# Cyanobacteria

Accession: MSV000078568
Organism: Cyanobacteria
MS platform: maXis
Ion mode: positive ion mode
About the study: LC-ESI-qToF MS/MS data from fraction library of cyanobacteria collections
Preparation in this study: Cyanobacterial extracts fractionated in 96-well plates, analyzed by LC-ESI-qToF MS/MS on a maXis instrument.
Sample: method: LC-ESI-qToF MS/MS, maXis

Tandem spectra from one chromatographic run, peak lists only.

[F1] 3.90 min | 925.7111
137.095 50
177.089 51
349.063 48
373.109 69
425.191 48
461.061 49
479.209 49
495.225 67
565.975 48
597.294 48
617.264 85
651.742 49
708.352 49
760.381 49
795.512 57
851.244 50
883.654 51
907.051 50
921.369 56
922.011 999
923.020 296
924.008 127

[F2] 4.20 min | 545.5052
121.075 931
121.100 745
151.111 762
167.106 846
181.013 762
214.934 830
265.123 999
287.128 779
319.175 898
335.743 745
337.111 813
338.871 779
360.126 779
378.122 728
378.698 745
385.876 813
411.146 745
471.898 881
480.468 779
500.958 898
504.254 881
516.548 898

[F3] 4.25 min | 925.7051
135.014 60
179.046 55
250.922 52
291.145 45
321.965 62
355.142 50
357.056 51
431.141 47
465.296 46
488.282 53
549.264 67
663.345 70
677.986 74
769.368 49
789.988 129
795.144 44
862.276 55
881.085 45
922.011 999
923.012 386
923.325 45
924.007 61

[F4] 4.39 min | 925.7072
254.163 51
293.120 49
299.060 48
473.231 47
479.227 55
560.340 59
565.976 47
625.348 60
663.826 56
677.975 49
689.381 51
771.361 47
789.989 78
813.153 60
813.436 55
840.407 51
857.491 64
922.010 999
922.101 79
922.184 66
923.007 401
924.031 115

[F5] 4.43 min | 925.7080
181.107 73
303.124 66
321.928 73
357.151 63
462.991 56
528.548 83
581.860 55
598.317 63
664.730 66
677.960 63
678.388 58
681.356 60
691.332 62
789.998 103
793.260 62
847.124 67
884.006 62
922.011 999
923.009 523
923.091 103
923.668 73
924.019 111

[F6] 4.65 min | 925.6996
226.949 53
311.150 85
373.107 58
402.227 51
447.167 81
467.294 58
478.757 51
538.755 62
541.243 64
638.342 66
674.336 54
769.816 69
790.005 109
885.285 56
920.027 77
921.810 54
921.854 83
922.011 999
923.023 519
923.116 55
923.999 121
924.108 56

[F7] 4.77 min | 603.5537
121.099 74
137.095 89
222.186 194
243.098 69
250.179 999
251.183 206
322.704 77
323.147 76
323.212 76
363.263 447
383.079 70
438.838 84
448.157 79
450.819 83
476.346 236
499.317 69
527.537 74
541.544 88
561.352 74
577.879 72
584.797 83
589.428 146

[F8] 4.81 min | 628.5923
95.088 418
125.056 425
179.063 395
219.081 388
272.161 380
322.700 477
323.222 403
334.214 380
348.071 477
348.888 410
359.183 336
379.270 962
380.275 462
476.223 343
573.463 336
587.169 999
589.177 343
592.094 358
593.179 403
621.182 380
626.420 336
626.748 343

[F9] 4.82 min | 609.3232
94.037 72
109.102 69
123.049 62
151.042 72
153.020 69
163.084 67
222.201 107
250.179 999
251.181 322
257.089 72
321.201 60
363.263 593
364.265 286
365.271 74
373.013 74
476.345 362
477.352 140
499.166 69
502.162 65
529.101 61
590.442 190
607.382 76

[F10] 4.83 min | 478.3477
183.106 465
205.093 456
231.113 327
235.103 508
250.178 801
278.280 370
286.912 405
311.305 370
333.007 353
340.198 336
353.912 336
363.924 396
368.833 345
370.167 439
377.883 482
382.254 327
396.256 439
402.167 439
405.159 448
409.933 568
413.122 370
476.352 999

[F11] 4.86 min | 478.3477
158.961 420
174.132 341
203.106 373
233.120 349
250.176 999
250.920 396
259.077 325
275.063 357
294.071 349
298.929 483
322.711 357
324.024 365
340.184 333
367.386 388
392.171 349
396.177 365
398.854 365
417.172 412
419.373 365
432.050 341
461.301 373
478.348 396

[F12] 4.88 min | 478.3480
107.964 687
163.117 968
212.067 671
224.966 827
250.181 858
269.155 734
322.715 827
341.245 734
343.178 734
343.229 765
345.130 749
389.339 781
394.235 749
396.157 796
398.723 687
402.463 765
404.401 827
406.011 749
464.280 937
467.247 999
469.887 702
476.347 937

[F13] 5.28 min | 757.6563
159.000 999
161.142 629
277.187 741
279.175 709
289.143 838
289.200 677
301.171 629
303.160 644
403.771 741
412.873 886
418.149 644
437.249 677
445.228 693
454.300 644
486.856 644
521.874 629
572.779 757
593.811 629
703.963 902
711.808 660
746.486 709
754.406 693

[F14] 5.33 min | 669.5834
119.044 326
140.064 319
157.084 360
250.038 333
291.078 374
347.224 367
383.227 333
384.227 333
386.473 367
398.149 313
401.439 353
463.249 469
521.220 374
523.316 353
536.248 313
593.273 999
598.110 326
607.072 319
633.117 319
635.322 326
656.417 347
659.106 326

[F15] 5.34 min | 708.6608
201.092 536
234.192 487
241.137 621
277.222 573
301.161 512
350.885 500
383.218 536
387.158 658
555.343 500
581.277 560
599.157 512
602.073 609
609.099 609
629.263 585
631.136 524
654.181 524
658.922 512
689.448 548
691.473 597
693.398 999
705.466 743
706.484 500

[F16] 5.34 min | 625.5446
129.070 734
133.105 671
157.102 624
168.088 609
215.064 624
240.886 656
243.969 999
269.967 624
292.189 828
315.159 703
323.196 609
337.205 593
356.111 828
359.219 780
441.081 609
441.182 609
513.477 656
566.033 687
570.349 671
581.124 671
607.264 952
607.440 734

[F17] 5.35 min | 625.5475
147.044 677
147.080 645
149.128 629
193.089 999
214.120 693
220.938 806
271.159 677
277.211 886
287.063 693
287.097 935
288.934 629
331.186 645
338.940 661
422.229 774
488.878 677
499.129 645
500.156 790
566.886 661
582.237 693
584.876 870
606.627 709
622.018 661

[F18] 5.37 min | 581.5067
79.923 600
135.056 653
136.059 600
147.041 999
162.127 573
175.113 640
205.016 573
237.085 666
277.135 613
278.226 626
285.182 759
310.932 613
311.083 693
326.133 839
355.223 586
403.056 680
417.264 586
463.486 666
501.176 626
534.229 666
537.872 600
561.635 600

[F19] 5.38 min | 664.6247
109.060 533
155.071 546
189.091 520
233.191 999
243.115 653
259.111 653
298.939 733
311.665 693
343.158 533
345.969 640
371.165 879
383.214 640
396.065 640
402.825 759
412.284 560
420.106 706
504.156 533
505.385 573
633.109 546
647.444 573
648.186 560
662.171 773

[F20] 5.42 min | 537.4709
100.999 847
199.094 694
216.087 694
226.143 982
232.094 796
239.069 847
263.043 711
277.132 694
285.209 745
291.028 796
332.092 728
364.208 762
368.080 864
372.076 881
389.154 830
425.207 694
459.200 999
465.235 762
466.249 745
474.105 779
476.191 745
507.508 881

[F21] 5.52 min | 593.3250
173.101 504
183.149 405
229.081 405
258.074 462
258.919 421
275.118 462
324.066 372
327.038 388
361.009 380
367.098 438
371.170 396
424.111 372
440.171 446
441.309 454
453.105 405
467.115 545
479.731 495
491.146 487
493.088 388
511.612 388
545.155 405
575.175 999

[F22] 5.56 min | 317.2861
111.047 486
115.056 378
122.101 315
146.809 333
187.117 387
203.086 423
237.112 513
269.187 315
273.694 369
275.993 396
280.903 351
309.137 342
315.166 324
315.217 999

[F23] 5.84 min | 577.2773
46.971 198
131.053 203
133.102 193
149.021 999
186.921 207
193.055 226
220.088 226
237.072 245
241.198 203
241.918 231
255.097 264
273.190 250
291.199 240
337.102 203
362.192 330
366.084 231
385.086 509
425.254 287
439.187 254
446.029 203
449.278 273
566.722 297

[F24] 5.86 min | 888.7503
203.051 415
226.956 367
333.201 445
359.222 457
371.166 457
373.109 361
413.174 433
425.176 710
533.264 385
550.270 397
567.314 361
609.289 367
610.305 493
613.347 385
625.318 439
663.334 433
677.373 361
689.354 999
690.370 548
717.378 475
735.389 512
771.426 403

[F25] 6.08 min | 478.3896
117.087 647
186.907 661
196.130 661
201.059 735
203.110 999
205.088 661
239.196 617
314.049 720
331.836 705
337.116 867
339.656 647
381.142 749
397.191 647
406.123 705
415.179 749
415.771 764
421.748 808
443.833 896
453.310 779
457.135 735
457.173 867
458.114 705

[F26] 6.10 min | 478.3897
109.099 709
165.088 781
223.997 781
227.948 727
236.183 800
255.115 745
305.108 745
320.827 690
368.416 709
386.005 727
388.168 727
389.732 818
404.857 745
406.315 709
425.823 763
428.183 709
444.151 709
447.036 836
454.174 854
457.108 999
457.185 818
465.111 926

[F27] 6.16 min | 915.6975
158.962 633
212.079 676
213.115 732
235.111 619
258.111 647
299.064 999
302.175 605
308.898 633
339.179 633
349.126 647
389.147 619
403.125 605
457.194 661
551.268 957
639.830 605
670.378 661
705.195 619
789.991 605
802.735 676
826.414 718
913.269 633
913.427 661

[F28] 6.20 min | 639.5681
133.125 861
149.094 775
149.135 792
158.960 672
169.098 964
219.079 895
219.141 930
222.120 999
241.145 964
244.127 740
289.176 723
301.143 758
317.146 706
374.661 913
439.139 706
475.060 826
500.341 895
553.305 723
590.131 758
607.286 689
615.320 775
636.404 758

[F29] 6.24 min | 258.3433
83.908 435
119.083 529
136.080 482
151.117 423
162.923 470
170.127 529
191.180 529
198.025 423
219.097 423
220.927 494
238.053 541
239.141 693
245.933 470
254.141 447
256.258 952
256.298 999

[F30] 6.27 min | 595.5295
127.032 605
166.939 731
173.153 661
221.119 703
288.912 591
291.070 591
300.111 619
311.144 591
325.183 774
379.832 591
381.170 915
429.391 619
455.797 619
490.109 633
496.144 661
503.158 689
509.322 661
543.612 661
575.171 900
576.191 999
593.181 900
593.335 661

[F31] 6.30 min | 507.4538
126.097 471
164.105 471
165.089 517
171.062 448
192.105 517
193.128 586
194.116 838
201.105 493
217.093 482
226.949 517
230.115 643
238.222 540
241.084 459
243.122 482
291.193 505
296.082 689
349.176 459
352.336 448
421.217 999
464.834 540
505.298 471
505.880 471

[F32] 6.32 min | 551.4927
121.061 624
210.117 680
216.086 638
216.109 610
258.135 624
287.109 833
296.158 610
331.185 638
334.233 652
352.157 666
366.244 624
415.715 708
444.442 721
454.715 652
465.244 999
466.244 777
476.215 652
497.129 804
503.123 985
519.018 624
528.014 693
528.997 666

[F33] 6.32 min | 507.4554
127.008 645
135.121 999
185.030 707
200.102 722
214.128 600
247.064 615
259.107 676
275.063 600
297.165 661
308.801 615
328.233 600
333.045 630
340.020 707
340.872 769
369.052 676
381.186 615
421.221 938
463.296 784
464.127 830
469.005 692
483.144 784
483.664 815

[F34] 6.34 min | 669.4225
213.081 179
248.307 185
376.747 166
490.199 166
517.185 192
518.192 202
533.213 368
538.257 231
539.232 189
540.230 192
551.224 166
553.245 700
554.247 624
555.241 270
565.246 208
567.222 999
568.224 244
582.247 882
583.250 647
592.249 192
623.227 329
667.235 312

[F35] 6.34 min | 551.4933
95.048 655
127.040 983
162.113 687
193.078 624
195.059 812
199.093 999
207.077 593
208.097 671
212.080 624
268.178 734
298.965 827
343.090 999
358.171 718
386.300 640
414.876 609
434.195 812
466.274 890
485.319 624
496.188 655
499.060 671
512.961 874
525.104 874

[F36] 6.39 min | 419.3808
119.083 552
140.990 293
157.014 322
171.062 279
172.988 293
233.125 405
267.107 433
272.897 356
300.942 308
306.915 279
320.190 391
331.142 293
333.169 999
352.253 314
357.226 322
370.195 293
373.087 293
379.940 300
385.236 322
390.114 314
392.968 293
417.266 384

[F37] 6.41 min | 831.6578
107.088 922
185.042 543
243.082 563
299.226 553
301.086 669
341.117 767
393.165 834
433.179 747
493.214 601
506.192 572
519.266 757
563.286 805
577.293 776
579.268 621
635.332 563
657.355 844
658.316 553
687.380 601
715.364 863
745.376 999
785.404 737
786.411 669

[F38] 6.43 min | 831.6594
301.090 847
315.108 536
327.101 586
373.110 948
451.186 528
493.201 565
523.216 492
535.253 572
537.252 514
541.303 506
575.289 586
632.333 550
633.313 543
657.323 738
658.336 651
673.354 999
674.356 521
715.365 528
729.400 514
739.359 506
785.403 984
797.429 557

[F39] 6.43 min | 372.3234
147.081 94
154.122 104
171.117 99
178.128 117
198.764 104
199.070 92
200.012 104
200.128 999
201.128 107
218.050 89
249.082 112
276.200 97
285.096 99
306.131 136
308.046 139
314.709 154
356.072 107

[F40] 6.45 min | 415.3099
153.023 532
177.126 532
191.031 666
200.121 577
205.015 599
205.106 555
215.054 532
249.105 610
267.182 621
269.159 577
275.115 610
317.153 532
319.120 799
346.651 588
347.154 999
349.258 633
351.164 655
351.667 655
352.686 544
372.157 566
397.295 910
407.729 555

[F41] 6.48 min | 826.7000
185.116 274
192.114 270
205.106 270
226.950 387
243.088 301
273.162 279
301.084 297
371.233 270
465.208 540
489.249 342
524.250 292
533.268 256
549.269 301
564.238 261
673.348 999
674.349 580
739.367 729
745.368 337
764.507 274
767.399 585
785.406 603
814.425 319

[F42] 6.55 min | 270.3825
136.052 660
138.094 624
141.127 874
141.908 981
144.049 785
154.914 838
158.963 892
159.110 749
159.962 696
172.988 642
193.083 767
200.772 749
209.083 785
225.233 464
230.966 803
244.882 785
268.259 999

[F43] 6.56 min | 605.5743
66.044 718
121.067 640
133.099 687
148.058 999
189.086 656
251.073 624
265.963 656
273.091 734
286.307 672
301.211 718
319.226 562
361.162 859
368.829 578
371.068 609
397.152 624
401.230 609
468.030 562
508.343 609
546.621 578
561.533 718
576.803 702
603.350 578

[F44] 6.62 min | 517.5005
138.050 861
171.116 630
201.037 676
220.087 661
233.188 661
314.218 630
319.161 630
333.178 722
351.140 676
380.160 692
407.214 692
409.100 876
421.184 692
435.198 738
440.056 646
458.399 738
458.683 815
463.230 845
474.129 999
488.655 861
500.326 676
515.220 799

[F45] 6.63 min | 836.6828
329.117 158
437.215 158
477.208 239
550.229 239
577.297 158
579.299 143
591.299 170
595.301 123
604.337 120
619.333 138
649.365 145
660.313 134
665.349 125
677.352 196
687.370 120
700.384 250
701.346 129
741.373 174
747.378 132
787.412 163
833.468 999
834.471 852

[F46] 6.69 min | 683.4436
181.123 324
216.928 310
315.111 310
359.223 303
399.158 344
434.705 393
496.178 324
519.202 303
521.240 324
533.204 310
551.235 531
554.260 351
565.239 372
567.223 979
581.286 317
582.243 999
583.254 434
595.264 338
596.220 324
602.474 379
669.245 365
683.438 351

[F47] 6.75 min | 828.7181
315.102 449
395.126 550
425.169 668
481.234 668
495.212 700
505.233 534
523.214 742
555.239 662
579.238 454
579.269 475
595.267 748
597.286 652
659.304 641
660.308 716
675.367 999
677.339 481
687.319 518
701.344 566
705.338 844
747.387 807
769.404 619
815.448 518

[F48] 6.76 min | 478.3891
145.095 505
165.088 538
198.142 615
244.070 505
259.065 494
269.124 615
276.121 549
289.057 494
294.280 648
307.176 483
313.176 582
350.828 637
365.163 472
377.898 527
392.124 549
437.131 505
443.290 999
450.143 549
451.267 593
459.141 483
475.320 472
476.290 538

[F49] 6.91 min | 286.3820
166.161 200
181.158 225
188.939 246
199.120 236
220.930 225
226.919 236
244.263 312
248.212 200
268.296 169
273.765 220
284.329 999

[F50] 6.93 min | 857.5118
147.044 999
226.948 134
249.085 239
317.111 188
371.183 139
407.118 134
535.288 134
595.162 145
621.153 177
651.168 154
657.191 205
689.214 141
717.199 130
719.226 132
720.227 305
741.217 141
759.224 194
760.216 205
777.221 149
821.268 156
822.307 158
839.290 284

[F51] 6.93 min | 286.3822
158.964 222
171.114 272
195.076 216
203.056 222
220.935 228
268.296 189
284.233 244
284.332 999

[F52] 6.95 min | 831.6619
185.041 277
201.051 287
226.953 277
263.132 277
301.088 620
315.103 999
331.235 307
438.195 328
465.219 292
506.241 318
537.269 379
539.211 369
549.259 313
577.258 348
579.220 384
595.269 410
621.293 313
665.319 420
666.317 333
701.339 287
729.368 343
799.460 323

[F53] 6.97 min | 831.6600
102.965 293
185.040 550
301.090 321
315.107 999
316.107 376
413.170 344
425.182 463
491.262 344
539.216 394
555.241 325
595.275 344
635.305 312
659.294 449
662.310 312
673.355 477
733.816 321
744.424 298
785.405 275
786.404 307
799.461 321
813.436 435
829.283 330

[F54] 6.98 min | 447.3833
154.061 418
235.060 500
239.107 488
239.165 430
251.136 453
264.906 604
266.096 453
270.120 546
307.201 755
313.179 453
315.193 500
332.949 476
335.146 430
349.185 999
360.181 534
365.162 488
421.180 592
429.217 639
431.169 546
442.987 430
444.337 546
445.272 511

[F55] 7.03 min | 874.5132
147.044 551
213.133 628
243.942 679
255.128 589
270.149 679
381.189 551
387.093 563
391.305 602
413.094 602
440.114 679
443.125 615
615.190 615
645.237 615
649.312 602
679.165 563
726.397 743
753.146 589
758.209 717
759.225 999
840.285 653
855.331 640
860.278 819

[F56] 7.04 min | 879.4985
147.043 511
239.187 521
292.123 500
297.143 630
336.929 467
342.158 543
356.380 608
611.175 543
659.445 478
721.461 532
727.164 467
745.923 500
758.205 651
759.216 543
774.797 478
781.384 467
832.213 500
861.272 619
862.261 597
866.895 565
868.274 488
877.258 999

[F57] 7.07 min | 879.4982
131.854 297
155.110 274
158.060 343
159.075 280
215.110 314
227.946 314
279.101 291
437.227 297
497.749 268
559.342 308
591.266 314
609.229 320
681.864 268
683.382 325
767.597 314
790.029 268
805.382 280
810.755 285
875.768 388
876.273 303
877.256 999
879.511 268

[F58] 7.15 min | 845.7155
185.054 345
226.948 571
301.088 434
303.107 392
347.185 303
371.214 351
385.184 363
429.180 482
465.215 476
495.195 297
505.233 327
535.285 999
594.303 410
607.312 707
608.315 357
677.374 345
680.140 291
762.452 291
775.453 291
799.459 482
800.456 500
839.289 327

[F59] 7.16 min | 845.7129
133.102 491
158.963 307
226.953 491
238.093 301
243.086 467
292.821 313
377.141 319
389.089 355
425.210 502
535.291 449
551.277 420
607.299 461
608.298 443
621.326 355
649.359 420
718.413 431
719.397 473
741.426 319
758.464 378
759.436 355
759.993 361
799.460 999

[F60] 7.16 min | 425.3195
147.118 759
157.039 612
185.081 719
241.194 612
248.040 679
254.084 666
275.100 693
275.130 826
281.150 586
288.920 852
323.154 586
334.178 626
346.759 599
364.710 826
365.187 999
368.318 639
405.219 799
405.735 586
407.267 666
413.221 599
413.725 985
422.738 733
